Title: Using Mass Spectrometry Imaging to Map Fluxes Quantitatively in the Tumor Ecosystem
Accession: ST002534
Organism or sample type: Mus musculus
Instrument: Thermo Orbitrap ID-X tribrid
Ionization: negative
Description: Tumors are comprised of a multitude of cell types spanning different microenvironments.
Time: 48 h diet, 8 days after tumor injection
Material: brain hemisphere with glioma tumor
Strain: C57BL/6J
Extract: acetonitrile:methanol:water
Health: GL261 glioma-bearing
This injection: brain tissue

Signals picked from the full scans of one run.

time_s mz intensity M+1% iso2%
166 131.045 1.3e4 - -
166 130.042 7.8e3 - -
166 448.043 6.9e3 - -
166 100.053 6.8e3 - -
166 147.030 4.9e3 - -
166 723.024 3.1e3 - -
166 820.564 2.4e3 - -
166 151.040 2.0e3 - -
166 723.358 2.0e3 - -
166 400.151 1.9e3 - -
166 835.537 1.9e3 - -
168 79.957 1.6e4 - -
168 129.018 6.3e3 - -
170 132.049 2.3e4 - -
170 191.055 1.4e4 - -
170 189.056 7.7e3 - -
170 81.953 4.6e3 - -
170 166.051 1.9e3 - -
171 94.050 7.0e3 - -
171 88.041 6.0e3 - -
171 448.043 2.1e3 - -
171 122.976 2.0e3 - -
173 131.045 3.1e4 - -
173 106.981 2.0e4 - -
173 125.991 3.6e3 - -
173 80.965 3.3e3 - -
173 100.555 2.0e3 - -
173 146.973 2.0e3 - -
175 132.049 3.3e4 - -
175 100.053 2.2e4 - -
175 317.019 7.8e3 - -
175 71.014 6.4e3 - -
175 376.935 5.5e3 - -
175 96.985 4.8e3 - -
175 81.953 4.4e3 - -
175 306.943 4.1e3 - -
175 139.113 3.6e3 - -
175 202.969 2.0e3 - -
175 272.972 1.9e3 - -
175 384.921 1.8e3 - -
177 128.035 3.6e4 - -
177 298.957 1.9e4 - -
177 130.042 1.6e4 - -
177 129.039 6.9e3 - -
177 133.051 6.5e3 - -
177 111.020 6.0e3 - -
177 134.036 4.4e3 - -
177 95.979 2.8e3 - -
177 299.008 2.4e3 - -
177 414.875 2.1e3 - -
179 91.040 2.3e4 10 13
179 157.123 8.2e3 - -
179 74.024 5.3e3 - -
179 102.056 4.5e3 - -
179 130.087 3.0e3 - -
179 325.185 2.4e3 - -
179 116.072 2.0e3 - -
179 300.953 2.0e3 - -
179 312.096 1.8e3 - -
181 111.020 3.5e4 - -
181 172.958 1.9e4 - -
181 114.030 1.1e4 - -
181 77.970 9.2e3 - -
181 99.926 8.5e3 - -
181 75.008 8.1e3 - -
181 119.035 7.4e3 - -
181 78.959 6.8e3 - -
181 336.899 6.6e3 - -
181 171.066 5.8e3 - -
181 140.986 4.8e3 - -
181 93.019 4.6e3 - -
181 98.025 4.0e3 - -
181 143.035 3.5e3 - -
181 132.929 2.5e3 - -
181 474.842 2.1e3 - -
183 113.026 1.8e4 - -
183 121.030 5.1e3 - -
183 328.046 5.0e3 - -
183 333.063 2.6e3 36 -
185 219.015 1.1e4 13 -
185 377.088 3.2e3 - -
185 375.081 2.9e3 - -
185 311.169 2.6e3 - -
185 376.085 2.4e3 - -
185 378.091 2.2e3 - -
185 377.122 2.2e3 - -
185 294.993 1.8e3 - -
187 369.061 1.2e4 13 6
187 119.035 7.3e3 - -
187 131.035 6.0e3 - -
187 143.035 5.3e3 - -
187 101.061 5.1e3 - -
187 87.009 5.0e3 - -
187 79.030 3.7e3 - -
187 87.045 3.3e3 - -
187 148.052 3.1e3 - -
187 189.077 2.9e3 - -
187 100.986 2.7e3 - -
187 102.020 2.5e3 - -
187 374.079 2.5e3 - -
187 99.045 2.3e3 - -
187 72.993 2.1e3 - -
187 129.056 1.9e3 - -
189 171.066 2.1e4 - -
189 146.046 7.3e3 - -
189 127.076 6.8e3 - -
189 76.012 4.9e3 - -
189 110.025 4.3e3 - -
189 80.965 2.1e3 - -
189 432.037 1.8e3 - -
190 135.029 2.1e4 - -
190 189.040 1.0e4 - -
190 138.041 7.0e3 - -
190 159.010 6.7e3 - -
190 496.164 4.8e3 38 -
190 265.044 3.5e3 - -
190 255.229 2.9e3 - -
190 501.181 2.4e3 - -
190 152.035 2.1e3 - -
190 114.038 2.0e3 - -
190 504.149 1.9e3 - -
192 251.089 3.7e4 - -
192 250.086 3.2e4 - -
192 91.021 2.5e4 - -
192 249.082 2.4e4 - -
192 248.079 2.1e4 - -
192 252.093 2.1e4 - -
192 306.058 1.6e4 13 5
192 247.076 1.5e4 - -
192 83.025 1.5e4 - -
192 246.072 9.3e3 - -
192 487.133 7.8e3 22 18
192 289.068 6.6e3 - -
192 322.114 6.3e3 - -
192 494.155 6.0e3 - -
192 312.078 5.3e3 - -
192 88.040 5.2e3 - -
192 495.161 4.9e3 - -
192 313.082 4.8e3 - -
192 425.015 4.6e3 - -
192 314.085 4.6e3 - -
192 492.151 4.6e3 - -
192 495.157 4.5e3 - -
192 493.152 3.7e3 - -
192 495.119 3.7e3 - -
192 315.088 3.6e3 - -
192 381.006 3.6e3 - -
192 130.023 3.5e3 - -
192 493.155 3.0e3 - -
192 279.039 3.0e3 - -
192 189.004 2.4e3 - -
192 500.177 2.3e3 - -
192 491.144 2.2e3 - -
192 401.083 2.0e3 - -
192 499.174 2.0e3 - -
192 454.151 1.9e3 - -
192 200.056 1.8e3 - -
192 297.095 1.8e3 - -
194 127.076 2.7e4 6 -
194 189.040 2.0e4 13 -
194 223.103 1.5e4 - -
194 222.100 1.4e4 - -
194 225.110 1.3e4 - -
194 237.091 1.1e4 - -
194 221.096 8.5e3 - -
194 220.093 7.2e3 - -
194 72.993 5.3e3 - -
194 379.100 5.3e3 35 23
194 256.960 5.2e3 - -
194 147.030 5.1e3 - -
194 494.157 5.0e3 - -
194 425.013 4.8e3 - -
194 311.075 3.4e3 - -
194 154.998 3.1e3 - -
194 150.059 2.9e3 - -
194 387.127 2.6e3 - -
194 116.934 2.6e3 - -
194 219.090 2.5e3 - -
194 385.120 2.3e3 - -
194 274.970 2.2e3 - -
194 502.142 2.1e3 - -
194 481.161 2.1e3 - -
194 502.993 2.0e3 - -
194 386.123 1.9e3 - -
194 415.136 1.9e3 - -
194 218.030 1.8e3 - -
194 303.084 1.8e3 - -
196 138.041 3.7e4 14 11
196 80.916 1.7e4 - -
196 78.918 1.6e4 - -
196 146.046 1.3e4 - -
196 171.064 1.2e4 - -
196 224.106 1.1e4 - -
196 148.052 1.1e4 - -
196 149.056 6.1e3 - -
196 151.062 4.4e3 - -
196 245.078 2.9e3 - -
196 501.139 1.9e3 - -
196 723.355 1.7e3 - -
198 112.986 3.1e4 - -
198 92.024 1.2e4 - -
198 78.959 7.7e3 - -
198 99.926 7.1e3 - -
198 78.967 6.3e3 - -
198 155.002 4.9e3 - -
198 344.035 4.6e3 33 -
198 330.012 4.5e3 - -
198 293.052 3.6e3 - -
198 332.018 3.6e3 - -
198 147.049 3.4e3 - -
198 346.119 2.7e3 - -
198 732.025 2.4e3 - -
198 93.009 2.3e3 - -
198 514.673 2.2e3 - -
198 431.032 1.9e3 - -
198 159.077 1.8e3 - -
200 322.988 2.1e4 10 82
200 139.044 1.4e4 - -
200 142.917 1.0e4 - -
200 331.015 5.7e3 - -
200 332.010 5.4e3 - -
200 331.007 4.5e3 - -
200 330.003 3.6e3 - -
200 165.019 3.6e3 - -
200 334.017 3.2e3 - -
200 198.054 2.9e3 - -
200 95.035 2.9e3 - -
200 328.005 2.8e3 - -
200 73.029 2.7e3 - -
200 225.055 2.4e3 - -
200 129.056 2.3e3 - -
200 294.055 2.1e3 - -
200 162.982 2.0e3 - -
200 327.001 2.0e3 - -
200 329.000 1.9e3 - -
200 163.061 1.8e3 - -
202 199.091 1.0e4 - -
202 157.013 9.8e3 18 13
202 147.030 6.8e3 - -
202 173.009 5.8e3 - -
202 333.013 5.7e3 - -
202 71.014 5.5e3 - -
202 169.850 5.5e3 - -
202 134.036 5.1e3 - -
202 93.019 4.7e3 - -
202 329.008 4.3e3 - -
202 252.935 4.2e3 - -
202 254.933 4.1e3 - -
202 167.851 3.6e3 - -
202 180.842 3.4e3 - -
202 178.844 3.1e3 - -
202 256.705 2.1e3 - -
202 135.045 1.7e3 - -
203 270.946 3.3e4 6 89
203 192.089 1.2e4 - -
203 191.086 1.0e4 - -
203 254.882 5.7e3 - -
203 252.884 5.5e3 - -
203 708.342 3.9e3 - -
203 102.056 3.9e3 - -
203 317.532 2.0e3 - -
203 255.367 1.8e3 - -
207 199.092 3.8e4 - -
207 154.947 2.8e4 - -
207 93.001 2.2e4 3 -
207 722.355 1.3e4 48 -
207 193.093 8.8e3 - -
207 194.096 8.5e3 - -
207 87.009 6.4e3 - -
207 190.052 3.3e3 - -
207 193.062 3.3e3 - -
207 276.966 3.0e3 - -
207 135.051 2.6e3 - -
207 117.019 2.6e3 - -
207 332.860 2.6e3 - -
207 278.964 2.1e3 - -
207 330.862 1.8e3 - -
209 164.071 2.9e4 - -
209 172.958 2.9e4 - -
209 91.031 2.6e4 - -
209 192.089 1.5e4 - -
209 190.083 7.5e3 - -
209 344.035 6.4e3 - -
209 102.020 5.3e3 - -
209 245.098 5.0e3 - -
209 189.079 4.2e3 - -
209 227.202 3.5e3 - -
209 185.004 3.1e3 - -
209 315.023 2.9e3 - -
209 257.039 2.3e3 - -
209 198.089 2.3e3 - -
209 732.698 2.0e3 - -
209 346.543 1.8e3 - -
211 89.024 1.9e4 - -
211 85.030 1.6e4 - -
211 254.698 1.0e4 36 -
211 237.125 9.6e3 - -
211 157.123 7.9e3 - -
211 193.072 7.0e3 - -
211 284.268 5.8e3 - -
211 155.002 5.3e3 - -
211 732.031 4.7e3 - -
211 258.921 4.4e3 - -
211 93.019 3.7e3 - -
211 155.947 3.5e3 - -
211 259.113 3.2e3 - -
211 256.370 2.8e3 - -
211 337.898 2.7e3 - -
211 171.103 2.3e3 - -
211 515.680 2.2e3 - -
211 140.083 1.9e3 - -
211 285.022 1.8e3 - -
213 147.030 9.0e3 10 -
213 165.075 8.0e3 - -
213 71.014 7.7e3 - -
213 117.929 5.6e3 - -
213 140.986 4.8e3 - -
213 396.865 3.5e3 22 -
213 170.997 3.3e3 - -
213 233.030 3.3e3 - -
213 194.940 3.2e3 - -
213 173.957 3.2e3 20 -
213 117.056 2.0e3 - -
213 517.183 1.9e3 - -
215 236.005 2.0e4 10 -
215 78.959 2.0e4 - -
215 188.032 6.0e3 - -
215 134.036 5.8e3 - -
215 88.040 5.7e3 - -
215 116.927 5.6e3 - -
215 197.040 3.0e3 - -
215 732.368 2.6e3 - -
215 168.050 2.6e3 - -
215 174.955 1.9e3 - -
215 89.941 1.9e3 - -
217 283.264 3.0e4 - -
217 722.688 1.7e4 - -
217 723.023 1.0e4 - -
217 185.022 9.8e3 11 -
217 157.123 7.5e3 - -
217 147.045 6.3e3 - -
217 121.029 5.8e3 - -
217 474.843 4.5e3 40 -
217 372.971 4.1e3 - -
217 414.876 3.9e3 - -
217 98.025 3.9e3 - -
217 169.098 3.7e3 - -
217 132.929 3.7e3 - -
217 731.694 3.5e3 - -
217 338.037 3.3e3 - -
217 709.353 3.2e3 - -
217 335.902 2.9e3 - -
217 87.045 2.7e3 - -
217 546.937 2.2e3 - -
217 242.025 2.1e3 - -
217 197.958 1.9e3 - -
219 91.031 2.2e4 - -
219 101.024 1.9e4 - -
219 173.009 1.4e4 - -
219 130.931 6.9e3 - -
219 103.038 3.3e3 - -
219 192.911 2.2e3 - -
221 145.014 7.3e3 - -
221 105.936 1.8e3 - -
222 95.980 3.6e4 - -
222 99.009 2.5e4 - -
222 77.970 9.8e3 - -
222 194.940 6.0e3 - -
222 123.902 5.7e3 - -
222 155.046 4.2e3 - -
222 100.986 4.0e3 - -
222 149.045 3.9e3 - -
222 96.970 3.6e3 - -
222 87.003 3.1e3 - -
222 310.902 2.1e3 - -
224 172.958 3.8e4 - -
224 126.905 2.5e4 - -
224 93.001 2.4e4 - -
224 99.926 1.5e4 - -
224 272.883 1.4e4 - -
224 336.899 1.3e4 - -
224 71.014 9.4e3 - -
224 235.954 8.1e3 - -
224 195.906 7.5e3 - -
224 190.036 6.9e3 - -
224 198.954 6.6e3 - -
224 722.690 6.4e3 31 -
224 155.002 6.1e3 - -
224 414.877 4.7e3 35 -
224 292.892 3.5e3 - -
224 114.934 3.2e3 - -
224 156.944 2.9e3 - -
224 152.995 2.8e3 - -
224 103.022 2.6e3 - -
224 273.883 2.6e3 - -
224 350.860 2.5e3 - -
224 125.900 2.2e3 - -
224 129.055 2.2e3 - -
224 275.935 2.2e3 - -
224 731.698 2.2e3 124 -
